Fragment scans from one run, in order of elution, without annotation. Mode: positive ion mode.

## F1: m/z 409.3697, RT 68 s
128.038 = 4
274.079 = 6
292.103 = 5
302.065 = 36
373.107 = 38
374.084 = 5
391.154 = 100
392.133 = 16

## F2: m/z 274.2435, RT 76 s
242.017 = 100
243.031 = 11
256.015 = 14

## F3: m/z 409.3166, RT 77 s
274.061 = 9
292.065 = 8
302.047 = 26
303.053 = 3
373.148 = 36
374.238 = 4
391.148 = 100
392.102 = 17

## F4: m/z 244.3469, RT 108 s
102.071 = 4
111.022 = 4
113.991 = 4
120.039 = 16
120.990 = 3
131.083 = 5
151.080 = 4
186.137 = 4
198.865 = 9
207.959 = 4
213.979 = 6
214.995 = 4
223.875 = 5
226.034 = 100
227.001 = 17
228.991 = 7

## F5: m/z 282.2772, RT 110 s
123.123 = 10
135.120 = 14
137.074 = 19
139.119 = 10
149.118 = 29
153.046 = 11
163.057 = 15
180.041 = 11
181.053 = 10
191.144 = 8
205.091 = 43
207.998 = 14
220.092 = 8
235.014 = 7
245.189 = 10
247.212 = 100
248.258 = 23
249.002 = 25
263.159 = 28
264.081 = 11
265.190 = 94
266.164 = 7

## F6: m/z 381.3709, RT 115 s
171.083 = 22
199.107 = 21
246.106 = 6
344.804 = 4
345.154 = 100
346.145 = 25
363.152 = 86
364.151 = 13

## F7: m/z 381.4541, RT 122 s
171.071 = 22
172.134 = 4
199.110 = 23
246.074 = 5
345.149 = 100
346.114 = 31
363.158 = 89
364.132 = 17

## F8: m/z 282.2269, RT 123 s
107.081 = 12
109.068 = 11
121.019 = 8
123.153 = 10
135.027 = 9
137.064 = 17
149.107 = 14
151.145 = 9
163.122 = 14
165.156 = 8
177.149 = 11
179.967 = 10
191.034 = 14
220.032 = 16
221.931 = 7
246.073 = 8
247.226 = 100
248.006 = 7
249.047 = 26
263.103 = 15
265.214 = 75
266.245 = 12

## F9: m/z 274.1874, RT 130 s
100.096 = 28
128.026 = 34
128.993 = 10
142.991 = 5
145.147 = 4
172.084 = 5
196.053 = 5
201.147 = 7
208.178 = 5
210.147 = 5
213.017 = 6
227.861 = 9
228.865 = 7
240.177 = 5
241.994 = 100
242.989 = 14
245.014 = 5
245.893 = 5
254.204 = 5
255.172 = 6
256.009 = 18
257.034 = 5

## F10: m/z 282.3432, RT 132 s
109.149 = 10
121.116 = 8
133.059 = 6
135.085 = 24
137.128 = 11
149.088 = 16
163.156 = 16
170.049 = 6
177.106 = 22
191.157 = 16
201.960 = 6
205.083 = 21
221.032 = 13
245.161 = 16
247.222 = 100
247.854 = 10
248.205 = 23
249.030 = 15
263.030 = 18
263.253 = 6
265.207 = 91
266.244 = 9

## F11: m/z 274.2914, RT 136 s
100.029 = 5
111.019 = 6
120.084 = 5
144.008 = 13
157.082 = 5
163.022 = 7
187.057 = 6
199.975 = 7
208.147 = 5
227.178 = 5
227.783 = 24
229.283 = 6
232.803 = 8
240.109 = 11
241.998 = 100
243.064 = 38
244.254 = 11
247.042 = 5
255.019 = 5
255.239 = 9
256.004 = 16
257.110 = 13

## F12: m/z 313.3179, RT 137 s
109.090 = 60
111.147 = 52
123.075 = 97
124.101 = 74
140.184 = 48
201.084 = 60
217.991 = 37
221.188 = 100
237.138 = 48
239.295 = 67
251.082 = 72
253.975 = 82
257.171 = 99
263.178 = 57
267.009 = 66
268.987 = 56
277.145 = 39
291.366 = 55
291.795 = 69
293.148 = 60
294.865 = 48
311.817 = 62

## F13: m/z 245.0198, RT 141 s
115.035 = 7
120.084 = 100
158.834 = 4
172.147 = 9
183.103 = 14
187.053 = 5
197.147 = 6
199.053 = 5
201.959 = 3
213.116 = 15
215.176 = 18
215.929 = 3
217.050 = 51
219.959 = 4
226.094 = 52
226.878 = 5
227.067 = 5
228.962 = 4
240.178 = 8

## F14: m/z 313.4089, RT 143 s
109.061 = 100
111.086 = 26
151.106 = 40
165.107 = 46
172.184 = 23
173.116 = 22
201.928 = 24
219.085 = 39
220.116 = 28
221.248 = 31
240.095 = 40
250.932 = 25
251.974 = 30
253.913 = 39
254.161 = 39
267.004 = 24
267.928 = 44
278.303 = 24
294.306 = 23
295.105 = 38
296.300 = 53
311.072 = 35

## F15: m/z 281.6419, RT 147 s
135.082 = 24
137.052 = 20
149.109 = 22
159.048 = 31
163.029 = 40
164.052 = 20
177.071 = 89
178.094 = 21
179.051 = 80
187.009 = 77
188.076 = 17
191.036 = 27
192.049 = 21
202.027 = 95
204.004 = 17
205.022 = 100
208.009 = 37
220.066 = 54
247.197 = 54
248.003 = 32
249.041 = 48
265.209 = 41

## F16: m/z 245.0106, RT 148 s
120.073 = 100
128.115 = 8
147.959 = 5
153.034 = 10
174.959 = 3
183.866 = 6
186.147 = 8
189.053 = 4
197.209 = 7
198.928 = 14
199.898 = 10
201.772 = 3
205.176 = 5
208.960 = 6
215.046 = 9
217.044 = 65
225.046 = 15
226.091 = 15
226.985 = 12
228.019 = 7
228.959 = 4
242.803 = 5

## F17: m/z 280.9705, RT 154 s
159.073 = 34
160.988 = 29
163.065 = 24
164.055 = 14
176.024 = 13
177.045 = 52
178.036 = 36
179.037 = 100
179.997 = 13
187.051 = 67
188.060 = 17
191.004 = 30
202.065 = 59
204.021 = 14
205.046 = 94
208.033 = 41
220.032 = 40
221.081 = 15
247.147 = 16
248.003 = 21
249.038 = 30
262.075 = 14

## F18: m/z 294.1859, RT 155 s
124.053 = 4
177.022 = 6
184.131 = 4
190.928 = 5
196.241 = 3
203.084 = 4
231.017 = 5
233.084 = 3
243.052 = 6
249.147 = 3
257.013 = 6
260.981 = 5
264.085 = 8
265.105 = 4
266.209 = 3
270.780 = 3
274.072 = 10
275.031 = 100
276.045 = 26
276.963 = 7
277.885 = 3
283.272 = 5

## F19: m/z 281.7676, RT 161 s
135.067 = 26
137.056 = 32
149.124 = 28
159.031 = 33
161.073 = 29
163.085 = 42
177.024 = 63
177.984 = 32
178.969 = 100
186.054 = 22
187.013 = 42
190.996 = 24
202.075 = 58
205.081 = 92
208.006 = 27
220.080 = 37
247.170 = 99
248.057 = 19
249.045 = 37
263.202 = 24
264.094 = 20
265.187 = 98

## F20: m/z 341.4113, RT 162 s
109.068 = 30
123.042 = 33
124.053 = 16
137.094 = 15
190.996 = 12
191.180 = 16
223.041 = 22
257.277 = 15
277.928 = 17
281.056 = 56
282.258 = 100
286.307 = 21
294.159 = 23
297.182 = 14
298.991 = 14
304.023 = 15
307.024 = 51
312.158 = 42
313.197 = 30
321.233 = 14
324.945 = 25
335.714 = 14

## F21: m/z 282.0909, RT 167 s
121.070 = 10
135.134 = 26
149.083 = 16
163.089 = 18
177.104 = 34
179.038 = 41
180.042 = 14
186.952 = 11
191.102 = 11
202.023 = 13
204.962 = 35
207.074 = 9
208.072 = 27
220.068 = 21
220.981 = 12
245.190 = 13
247.218 = 100
248.127 = 15
249.003 = 26
263.107 = 18
265.141 = 83
266.238 = 12

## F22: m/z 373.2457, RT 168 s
170.053 = 6
179.069 = 9
207.063 = 9
218.070 = 8
225.107 = 100
226.192 = 15
228.056 = 9
253.092 = 92
254.082 = 9
265.080 = 21
266.073 = 5
266.984 = 5
299.169 = 5
309.174 = 5
327.166 = 47
328.172 = 9
337.111 = 7
345.155 = 78
346.139 = 10
354.227 = 5
355.134 = 25
356.155 = 6

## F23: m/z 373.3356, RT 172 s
179.112 = 7
207.106 = 6
211.115 = 6
225.096 = 42
226.237 = 4
228.056 = 19
229.097 = 4
246.067 = 20
253.088 = 53
254.086 = 8
265.102 = 40
295.058 = 6
309.199 = 7
327.152 = 85
328.102 = 11
334.942 = 4
337.143 = 7
345.166 = 100
346.162 = 16
354.160 = 4
355.135 = 100
356.073 = 17

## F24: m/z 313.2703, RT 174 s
109.066 = 90
123.145 = 85
135.105 = 31
137.123 = 100
139.103 = 33
182.961 = 35
235.022 = 39
237.118 = 69
238.907 = 75
239.188 = 34
244.834 = 36
253.998 = 32
254.166 = 32
255.121 = 71
257.272 = 64
277.022 = 45
293.005 = 33
294.298 = 53
295.929 = 61
297.138 = 34
303.115 = 51
308.862 = 39

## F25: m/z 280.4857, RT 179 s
135.101 = 8
158.124 = 8
159.083 = 20
161.114 = 26
163.104 = 19
176.064 = 15
177.081 = 33
178.057 = 16
179.064 = 21
186.110 = 14
187.054 = 63
188.083 = 11
202.044 = 39
203.039 = 10
204.076 = 10
205.076 = 51
208.048 = 100
209.012 = 10
220.063 = 17
248.012 = 21
249.055 = 13
262.004 = 13

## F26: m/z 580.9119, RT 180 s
271.997 = 11
301.999 = 100
303.035 = 20

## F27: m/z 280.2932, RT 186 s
135.055 = 9
159.072 = 21
161.071 = 25
162.071 = 11
163.030 = 14
174.075 = 9
176.090 = 12
177.025 = 36
178.039 = 21
179.049 = 20
187.043 = 65
188.077 = 11
191.062 = 9
202.040 = 44
204.097 = 13
205.049 = 43
208.059 = 100
209.001 = 12
220.047 = 22
248.008 = 22
248.973 = 15
262.031 = 10

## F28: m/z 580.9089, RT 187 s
272.019 = 11
302.040 = 100
303.051 = 13

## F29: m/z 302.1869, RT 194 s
114.030 = 5
160.991 = 4
208.155 = 6
215.053 = 4
226.865 = 8
228.991 = 8
245.068 = 4
256.137 = 5
257.265 = 13
265.056 = 6
267.085 = 9
270.022 = 8
271.981 = 95
272.980 = 6
278.959 = 5
282.137 = 30
283.046 = 84
284.060 = 100
284.996 = 13
285.866 = 9
289.897 = 6
291.960 = 5

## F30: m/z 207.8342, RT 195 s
103.990 = 26
105.126 = 11
110.146 = 16
119.001 = 100
135.147 = 26
148.003 = 86
161.084 = 30
174.053 = 51
175.116 = 20
176.101 = 77
176.907 = 37
178.062 = 25
179.006 = 42
187.875 = 57
188.044 = 8
188.897 = 26
190.147 = 33
191.927 = 12
199.897 = 67
205.960 = 29

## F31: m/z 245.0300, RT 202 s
100.049 = 5
103.110 = 5
105.053 = 4
117.991 = 6
120.053 = 100
128.022 = 12
139.116 = 6
154.119 = 5
156.083 = 6
195.022 = 5
199.980 = 20
201.241 = 10
212.928 = 12
216.067 = 9
216.815 = 23
217.040 = 26
218.021 = 7
222.741 = 12
225.001 = 33
226.915 = 22
227.114 = 12
228.022 = 7

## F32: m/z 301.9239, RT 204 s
156.990 = 7
163.209 = 6
186.803 = 5
211.022 = 9
229.147 = 13
238.928 = 10
240.084 = 8
244.147 = 12
255.997 = 5
259.034 = 9
264.954 = 12
270.087 = 8
271.911 = 23
272.119 = 7
274.033 = 6
278.802 = 13
282.120 = 7
283.106 = 100
284.121 = 47
285.137 = 19
285.893 = 11
292.334 = 10

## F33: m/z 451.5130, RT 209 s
300.013 = 10
316.095 = 16
334.033 = 7
344.094 = 9
345.151 = 3
415.184 = 6
432.176 = 7
433.168 = 100
434.127 = 28
435.139 = 6

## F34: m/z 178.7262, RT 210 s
107.133 = 14
131.064 = 45
134.993 = 7
146.115 = 16
148.028 = 26
149.040 = 78
158.061 = 14
159.057 = 100
159.978 = 12
160.996 = 11
161.901 = 7

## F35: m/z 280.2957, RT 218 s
135.036 = 14
151.001 = 16
159.018 = 33
161.059 = 20
163.057 = 21
177.076 = 55
178.050 = 28
179.041 = 100
186.089 = 18
187.026 = 78
187.987 = 17
191.041 = 17
192.024 = 14
202.068 = 77
203.050 = 23
205.051 = 86
208.060 = 51
220.009 = 29
221.094 = 11
248.047 = 20
249.009 = 25
262.029 = 14

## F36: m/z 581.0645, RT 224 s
254.058 = 4
272.075 = 14
302.028 = 100
303.037 = 14
543.962 = 4
545.208 = 5
561.927 = 3
562.969 = 3

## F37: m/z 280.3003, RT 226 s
131.054 = 13
137.047 = 13
151.083 = 18
159.092 = 39
161.052 = 64
163.043 = 18
177.050 = 47
178.051 = 29
179.024 = 100
187.067 = 55
191.018 = 18
202.057 = 68
204.042 = 21
205.070 = 66
208.033 = 40
218.042 = 25
220.015 = 32
221.063 = 14
231.023 = 33
234.085 = 20
248.011 = 23
262.029 = 31

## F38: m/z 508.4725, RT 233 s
471.023 = 5
472.202 = 32
473.239 = 7
474.167 = 4
489.164 = 4
490.190 = 100
491.217 = 21
492.173 = 8

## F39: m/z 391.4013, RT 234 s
148.978 = 37
199.137 = 8
216.013 = 6
225.949 = 6
227.096 = 28
239.085 = 7
245.053 = 20
300.000 = 22
302.067 = 10
318.929 = 7
342.051 = 7
345.225 = 10
347.209 = 6
356.036 = 9
363.110 = 43
363.294 = 8
372.023 = 27
373.088 = 100
374.121 = 53
375.056 = 10
376.031 = 6
389.273 = 7

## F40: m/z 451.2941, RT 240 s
189.025 = 6
216.980 = 8
316.041 = 44
317.060 = 8
334.165 = 7
344.051 = 43
360.032 = 24
361.055 = 7
362.041 = 7
372.069 = 22
372.976 = 5
390.054 = 6
391.175 = 7
393.004 = 8
415.100 = 15
415.999 = 9
419.847 = 5
423.174 = 9
432.145 = 28
433.157 = 100
434.167 = 16
435.151 = 19

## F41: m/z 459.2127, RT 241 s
168.020 = 4
210.043 = 5
240.048 = 46
241.016 = 5
296.054 = 6
314.062 = 100
315.020 = 15
332.046 = 14
441.101 = 5

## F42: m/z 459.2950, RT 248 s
168.069 = 6
209.996 = 8
240.006 = 32
254.019 = 6
270.077 = 9
296.040 = 13
314.072 = 100
315.032 = 15
332.069 = 9
399.075 = 4
415.187 = 4
440.054 = 5
441.150 = 15
443.143 = 4

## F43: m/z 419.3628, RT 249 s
164.931 = 3
274.044 = 22
292.036 = 21
293.059 = 4
391.137 = 7
401.142 = 100
402.148 = 12

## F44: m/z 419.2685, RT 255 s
165.025 = 7
256.034 = 3
274.088 = 20
275.025 = 3
292.049 = 20
391.148 = 7
401.127 = 100
402.113 = 16

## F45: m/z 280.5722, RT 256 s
105.082 = 13
137.069 = 20
159.030 = 26
161.019 = 70
162.058 = 13
163.037 = 32
177.077 = 56
178.066 = 17
179.045 = 76
186.094 = 12
187.021 = 48
191.996 = 100
201.981 = 49
203.048 = 24
204.074 = 15
205.051 = 65
208.056 = 41
220.056 = 40
249.009 = 18
261.095 = 12
262.034 = 35
263.005 = 12

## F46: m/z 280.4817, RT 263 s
133.084 = 4
148.038 = 5
161.045 = 15
176.071 = 18
177.046 = 3
179.064 = 7
205.061 = 5
208.058 = 100
209.101 = 9
220.004 = 3
262.012 = 5

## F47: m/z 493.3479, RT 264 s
231.023 = 15
248.991 = 6
259.028 = 10
316.069 = 12
344.047 = 13
348.203 = 4
358.109 = 54
359.092 = 9
376.161 = 13
377.104 = 4
404.052 = 11
405.041 = 4
431.929 = 4
446.941 = 4
456.972 = 3
457.924 = 4
459.228 = 7
462.060 = 5
474.177 = 7
475.166 = 100
476.138 = 18
477.119 = 5

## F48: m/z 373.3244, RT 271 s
179.170 = 7
181.188 = 5
200.119 = 7
207.142 = 5
218.046 = 17
225.114 = 54
226.134 = 6
228.070 = 12
253.116 = 100
254.132 = 12
307.148 = 7
327.134 = 6
345.154 = 71
346.142 = 9
355.113 = 71
356.158 = 12

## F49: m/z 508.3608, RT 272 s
171.116 = 6
199.125 = 6
345.167 = 6
391.136 = 6
462.214 = 4
472.210 = 44
473.237 = 14
489.126 = 6
490.189 = 100
491.159 = 30
492.171 = 7

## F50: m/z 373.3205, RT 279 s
181.212 = 8
210.045 = 11
225.128 = 45
228.014 = 11
237.155 = 7
242.053 = 9
247.180 = 10
253.093 = 94
254.098 = 12
300.135 = 12
312.984 = 11
327.145 = 32
330.198 = 10
335.073 = 14
336.068 = 9
336.277 = 8
339.116 = 8
345.146 = 90
346.120 = 9
354.026 = 16
355.110 = 100
356.048 = 11

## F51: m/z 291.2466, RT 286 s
259.000 = 100
259.985 = 10
272.988 = 26

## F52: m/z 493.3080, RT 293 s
203.082 = 7
231.059 = 21
249.147 = 5
258.991 = 9
313.051 = 15
344.101 = 5
358.101 = 100
359.105 = 19
376.122 = 10
404.036 = 10
405.165 = 4
413.288 = 6
447.104 = 4
457.171 = 5
457.940 = 6
466.428 = 4
474.131 = 16
475.154 = 56
475.705 = 5
476.125 = 12
477.454 = 5
484.123 = 7

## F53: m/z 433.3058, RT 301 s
167.055 = 3
168.178 = 3
195.092 = 34
196.118 = 7
223.088 = 100
224.117 = 12
227.113 = 5
245.090 = 5
251.067 = 33
251.739 = 3
252.068 = 5
306.128 = 3
334.053 = 3
344.040 = 7
397.069 = 17
398.111 = 5
406.107 = 3
414.169 = 8
415.150 = 62
416.150 = 16

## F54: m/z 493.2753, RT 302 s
152.960 = 5
231.057 = 9
259.053 = 6
344.118 = 5
358.077 = 100
359.085 = 29
363.116 = 5
376.121 = 6
381.164 = 10
404.078 = 8
433.120 = 9
444.181 = 6
456.120 = 5
456.670 = 7
457.075 = 49
458.116 = 15
473.897 = 6
474.135 = 12
475.184 = 59
476.121 = 19
477.116 = 9
484.168 = 6

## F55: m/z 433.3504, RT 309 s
195.113 = 41
196.142 = 6
223.110 = 100
224.106 = 15
251.067 = 55
252.069 = 7
397.108 = 6
415.119 = 16
416.142 = 4

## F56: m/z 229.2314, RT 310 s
119.022 = 18
125.023 = 40
139.085 = 5
167.116 = 15
181.078 = 33
186.871 = 17
192.147 = 5
201.177 = 4
207.120 = 10
209.133 = 100
211.069 = 6
211.959 = 9
212.983 = 29

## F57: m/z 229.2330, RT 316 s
101.998 = 4
114.156 = 5
137.116 = 3
140.019 = 3
156.928 = 4
181.036 = 16
186.944 = 11
196.147 = 4
206.952 = 3
209.150 = 100
209.945 = 4
210.186 = 3
211.054 = 7
226.804 = 4

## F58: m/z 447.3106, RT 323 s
181.153 = 4
209.142 = 34
210.064 = 3
237.113 = 100
238.130 = 15
265.086 = 25
266.081 = 5
411.170 = 6
429.133 = 17
430.186 = 6
431.044 = 3

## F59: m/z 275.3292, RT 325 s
203.061 = 6
215.934 = 4
220.011 = 4
234.061 = 3
237.023 = 4
242.983 = 100
243.919 = 11
247.131 = 3
257.036 = 20

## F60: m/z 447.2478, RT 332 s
209.129 = 28
237.102 = 100
238.054 = 9
265.077 = 22
265.937 = 7
313.030 = 7
334.063 = 6
356.981 = 6
383.853 = 5
387.825 = 6
410.088 = 13
411.012 = 6
411.242 = 10
412.101 = 14
415.985 = 6
426.963 = 6
428.023 = 23
429.151 = 42
430.080 = 19
431.035 = 14
439.061 = 10
444.241 = 5

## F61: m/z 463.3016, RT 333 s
207.940 = 20
291.991 = 10
299.967 = 8
301.970 = 9
308.973 = 18
317.995 = 56
319.960 = 21
336.029 = 94
337.016 = 20
338.000 = 34
400.024 = 15
401.085 = 7
401.971 = 9
418.032 = 79
419.040 = 16
420.058 = 26
436.036 = 100
437.032 = 22
438.047 = 40
444.168 = 16
445.142 = 13
446.947 = 8

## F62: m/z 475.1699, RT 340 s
199.149 = 24
223.123 = 14
227.097 = 26
231.033 = 41
237.098 = 10
245.129 = 100
246.109 = 7
348.112 = 17
358.044 = 12
415.175 = 35
429.150 = 18
430.140 = 7
433.218 = 14
439.131 = 14
440.166 = 8
447.194 = 38
448.162 = 11
455.139 = 7
456.073 = 15
457.160 = 89
458.148 = 27
459.167 = 19

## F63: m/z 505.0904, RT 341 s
267.151 = 12
295.116 = 48
296.173 = 12
317.956 = 13
319.935 = 7
323.089 = 14
358.086 = 100
359.080 = 12
360.090 = 7
378.031 = 36
380.010 = 24
418.089 = 5
443.101 = 25
444.179 = 7
461.115 = 9
475.191 = 33
476.228 = 7
477.226 = 5
478.056 = 6
484.985 = 5
486.124 = 6
487.149 = 24

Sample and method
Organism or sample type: Fungi
Instrument: amaZon X
Preparation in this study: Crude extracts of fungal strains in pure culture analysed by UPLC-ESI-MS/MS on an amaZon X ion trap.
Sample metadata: method: UPLC-ESI-MS/MS, amaZon X; setting: root endosphere isolate; material: crude extract of pure fungal culture
Project: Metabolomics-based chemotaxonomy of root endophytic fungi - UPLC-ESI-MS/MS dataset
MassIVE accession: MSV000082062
